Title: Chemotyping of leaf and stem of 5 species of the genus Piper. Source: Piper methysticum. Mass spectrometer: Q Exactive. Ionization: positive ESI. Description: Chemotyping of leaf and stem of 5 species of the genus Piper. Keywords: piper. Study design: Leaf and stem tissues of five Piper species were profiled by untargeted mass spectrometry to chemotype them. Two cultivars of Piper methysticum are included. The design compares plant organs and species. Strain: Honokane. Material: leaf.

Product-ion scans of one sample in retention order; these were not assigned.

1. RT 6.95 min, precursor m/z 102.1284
102.1283: 86, 88.0238: 42, 85.0292: 5, 79.0186: 84, 74.0972: 10, 70.0133: 23, 56.9656: 100

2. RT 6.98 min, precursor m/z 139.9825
139.9824: 78, 116.9665: 100, 98.9848: 6, 98.9561: 6, 80.9457: 15, 74.0972: 5, 56.9656: 4

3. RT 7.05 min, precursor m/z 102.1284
102.1283: 80, 88.0238: 42, 85.0290: 4, 79.0186: 87, 74.0972: 9, 70.0133: 23, 58.0659: 3, 56.9656: 100

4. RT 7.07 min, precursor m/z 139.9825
139.9824: 80, 116.9665: 100, 98.9848: 5, 98.9562: 6, 80.9458: 15, 74.0972: 4, 56.9657: 4

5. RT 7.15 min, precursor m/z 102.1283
102.1283: 100, 88.0238: 42, 85.0290: 6, 79.0186: 87, 74.0972: 10, 70.0133: 23, 61.0405: 3, 56.9656: 99

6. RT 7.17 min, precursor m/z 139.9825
139.9824: 75, 116.9665: 100, 98.9848: 5, 98.9561: 6, 80.9458: 16, 74.0973: 5, 56.9657: 3

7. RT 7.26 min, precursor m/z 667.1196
637.1274: 3, 621.1140: 33, 561.0927: 17, 538.7354: 5, 538.6639: 6, 531.0815: 47, 519.0819: 28, 501.0710: 100, 471.0606: 45, 459.0610: 75, 452.0635: 3, 447.0589: 15, 441.0500: 53, 429.0497: 75, 417.0484: 6, 411.0392: 15, 405.0494: 6, 399.0390: 70, 387.0390: 26, 381.0282: 16, 323.0069: 4, 311.0077: 5, 292.9973: 18, 279.0175: 6, 267.0171: 14, 249.0071: 4, 147.8559: 4

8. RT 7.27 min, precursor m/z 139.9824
139.9823: 77, 116.9664: 100, 98.9847: 5, 98.9561: 7, 80.9457: 16, 74.0971: 5

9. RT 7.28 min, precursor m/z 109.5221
96.0099: 7, 87.0046: 100, 77.9994: 15

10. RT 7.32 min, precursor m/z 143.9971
120.9811: 5, 102.9708: 16, 98.0606: 6, 88.0238: 15, 84.9603: 100, 79.0186: 28, 72.0815: 4, 70.0133: 6, 56.9656: 4

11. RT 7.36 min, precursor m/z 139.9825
139.9824: 78, 116.9665: 100, 98.9847: 6, 98.9562: 7, 80.9457: 14, 74.0971: 6, 56.9656: 4

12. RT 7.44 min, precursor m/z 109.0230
98.0144: 4, 95.0122: 8, 88.0049: 3, 86.0070: 100, 77.0018: 13, 74.9984: 7
